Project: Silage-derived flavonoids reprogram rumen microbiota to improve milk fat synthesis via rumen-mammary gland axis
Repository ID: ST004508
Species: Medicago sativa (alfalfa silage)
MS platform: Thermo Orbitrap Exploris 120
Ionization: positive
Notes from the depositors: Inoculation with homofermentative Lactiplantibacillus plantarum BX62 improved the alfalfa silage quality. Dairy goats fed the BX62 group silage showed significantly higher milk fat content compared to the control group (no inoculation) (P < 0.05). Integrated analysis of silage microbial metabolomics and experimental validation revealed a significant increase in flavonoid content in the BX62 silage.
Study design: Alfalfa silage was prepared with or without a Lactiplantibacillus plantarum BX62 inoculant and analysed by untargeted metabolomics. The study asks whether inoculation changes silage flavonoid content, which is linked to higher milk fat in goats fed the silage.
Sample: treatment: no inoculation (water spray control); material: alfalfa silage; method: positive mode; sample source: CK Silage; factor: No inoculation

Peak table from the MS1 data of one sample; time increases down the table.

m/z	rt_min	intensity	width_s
112.087	1.07	4.1e6	42
311.076	1.08	2.0e6	8
109.028	1.09	3.6e6	72
351.069	1.09	3.1e6	9
216.032	1.09	2.3e6	116
102.091	1.10	8.3e6	5
103.123	1.15	6.4e6	24
81.520	1.16	8.2e6	7
175.005	1.19	3.1e6	84
81.520	1.20	7.7e6	2
158.972	1.26	1.3e6	101
102.091	1.27	7.5e6	3
116.071	1.28	9.1e6	14
235.039	1.30	2.7e6	108
115.075	1.31	1.5e6	26
102.091	1.36	7.3e6	3
212.089	1.39	2.7e6	27
305.157	1.39	1.6e6	26
81.521	1.46	7.3e6	12
83.085	1.46	4.9e6	22
116.071	1.50	6.6e6	4
102.091	1.56	6.4e6	5
116.071	1.56	6.4e6	5
233.047	1.57	2.4e6	30
217.075	1.57	1.3e6	29
72.081	1.58	4.6e6	10
102.091	1.59	5.8e6	2
102.091	1.63	6.2e6	2
81.521	1.64	6.5e6	2
102.091	1.69	7.6e6	5
81.521	1.69	6.8e6	7
265.155	1.69	4.0e6	39
86.096	1.75	9.3e6	5
81.521	1.77	6.5e6	3
102.091	1.78	6.7e6	5
81.521	1.83	6.4e6	3
86.096	1.87	8.8e6	6
102.091	1.87	7.8e6	4
145.050	1.93	1.5e6	100
86.096	1.96	8.1e6	6
192.992	1.98	2.3e6	80
102.091	1.99	7.8e6	5
81.521	1.99	6.9e6	6
141.089	1.99	3.5e6	45
86.096	2.02	8.1e6	3
157.975	2.02	2.2e6	97
102.091	2.03	7.4e6	3
132.958	2.03	2.5e6	68
81.521	2.03	6.7e6	3
70.013	2.14	7.9e6	53
199.001	2.14	3.5e6	108
121.008	2.14	1.5e6	86
200.997	2.16	1.4e6	99
163.018	2.16	1.0e7	72
102.091	2.16	8.8e6	8
81.520	2.16	8.5e6	7
173.985	2.16	2.1e6	98
153.979	2.16	1.8e6	101
145.008	2.16	1.6e6	68
86.096	2.19	7.3e6	7
205.065	2.21	8.0e6	77
144.024	2.21	1.5e6	55
186.034	2.23	9.0e6	16
197.001	2.23	7.3e6	44
190.107	2.23	3.1e6	14
81.520	2.24	9.9e6	9
90.507	2.24	2.0e6	46
205.089	2.26	6.6e6	10
102.091	2.26	8.8e6	9
244.098	2.26	6.7e6	11
333.017	2.26	2.3e6	11
382.108	2.26	1.4e6	10
122.096	2.28	2.1e6	7
105.070	2.29	1.6e6	8
174.149	2.29	1.5e6	8
100.076	2.30	2.5e6	8
321.131	2.31	9.4e6	4
288.192	2.33	1.3e6	8
101.023	2.33	7.6e6	2
247.108	2.34	7.3e6	7
697.272	2.34	3.0e6	3
328.223	2.35	1.7e6	10
129.055	2.35	7.7e6	5
304.130	2.35	2.6e6	5
236.095	2.35	1.7e6	7
169.047	2.36	9.4e6	5
261.006	2.36	1.5e6	6
101.023	2.37	9.7e6	4
242.011	2.37	6.1e6	5
191.029	2.37	2.6e6	5
147.065	2.37	2.2e6	5
291.102	2.37	2.1e6	5
134.036	2.37	1.9e6	5
122.528	2.37	1.6e6	5
347.043	2.37	1.4e6	5
226.039	2.37	1.4e6	6
113.523	2.37	1.4e6	5
249.055	2.37	1.4e6	6
408.180	2.37	4.8e6	7
331.070	2.37	1.2e6	5
427.172	2.38	1.8e6	9
415.148	2.39	7.7e6	5
431.143	2.39	5.3e6	5
243.170	2.39	3.8e6	5
320.124	2.39	2.4e6	5
431.122	2.39	1.7e6	4
268.141	2.39	1.3e6	5
409.161	2.39	8.2e6	5
261.123	2.39	2.0e6	6
90.526	2.40	6.4e6	37
98.512	2.40	2.1e6	34
99.512	2.40	2.1e6	33
82.537	2.40	1.8e6	43
293.153	2.41	8.4e6	6
223.097	2.41	7.7e6	5
197.128	2.41	6.3e6	5
463.158	2.41	2.4e6	5
220.119	2.41	1.6e6	9
121.065	2.42	3.3e6	12
276.144	2.42	1.7e6	4
395.145	2.42	9.9e6	5
245.186	2.42	8.1e6	6
353.135	2.42	5.0e6	7
194.190	2.42	4.6e6	8
376.187	2.42	2.0e6	10
456.214	2.42	1.6e6	6
697.272	2.43	3.5e6	3
266.124	2.43	2.1e6	11
240.196	2.43	1.7e6	12
294.157	2.43	1.6e6	7
274.119	2.43	1.4e6	7
417.127	2.43	1.2e6	5
279.170	2.44	6.0e6	5
234.062	2.44	3.9e6	5
307.093	2.44	1.9e6	13
233.985	2.44	1.9e6	6
137.060	2.44	1.8e6	5
391.244	2.44	1.6e6	5
300.090	2.44	1.3e6	4
144.081	2.45	3.6e6	6
222.135	2.45	3.0e6	5
183.078	2.45	1.5e6	3
240.084	2.46	1.4e6	16
277.032	2.47	5.4e6	11
376.199	2.47	3.4e6	7
713.267	2.47	3.1e6	4
409.199	2.47	2.9e6	6
194.118	2.47	2.4e6	4
349.996	2.47	1.4e6	9
317.121	2.48	6.5e6	4
252.146	2.48	3.8e6	4
339.029	2.48	3.2e6	11
213.074	2.48	2.6e6	5
312.165	2.48	1.9e6	4
493.156	2.48	1.9e6	4
267.157	2.48	1.4e6	5
333.095	2.48	1.3e6	3
250.144	2.48	1.5e6	4
141.127	2.49	1.5e6	5
177.148	2.49	1.2e6	7
321.145	2.50	8.9e6	7
329.149	2.50	3.7e6	4
199.130	2.50	1.5e6	6
256.100	2.50	1.3e6	4
170.060	2.50	9.4e6	12
251.175	2.50	6.8e6	4
167.070	2.50	4.3e6	4
440.134	2.50	2.9e6	6
283.069	2.50	2.4e6	11
503.215	2.50	1.7e6	6
145.076	2.50	1.6e6	12
391.150	2.50	1.5e6	3
228.160	2.50	1.5e6	5
180.102	2.51	3.4e6	4
214.086	2.52	1.0e7	4
433.134	2.52	4.4e6	4
89.507	2.52	4.0e6	74
565.177	2.52	2.3e6	3
373.128	2.52	1.6e6	4
587.159	2.52	1.2e6	4
627.231	2.53	2.1e6	5
205.091	2.53	2.0e6	3
384.213	2.53	1.7e6	12
455.116	2.53	1.4e6	4
597.256	2.53	2.0e6	4
346.198	2.53	1.8e6	11
324.105	2.54	3.8e6	3
73.532	2.54	2.3e6	96
302.124	2.54	1.6e6	3
425.276	2.54	1.6e6	7
192.065	2.54	1.4e6	5
262.165	2.54	1.3e6	8
81.520	2.54	1.0e7	58
319.150	2.55	1.7e6	11
273.181	2.56	4.9e6	5
238.107	2.56	1.4e6	4
86.096	2.56	9.3e6	15
561.252	2.56	4.8e6	5
543.169	2.56	2.7e6	4
289.112	2.56	1.3e6	4
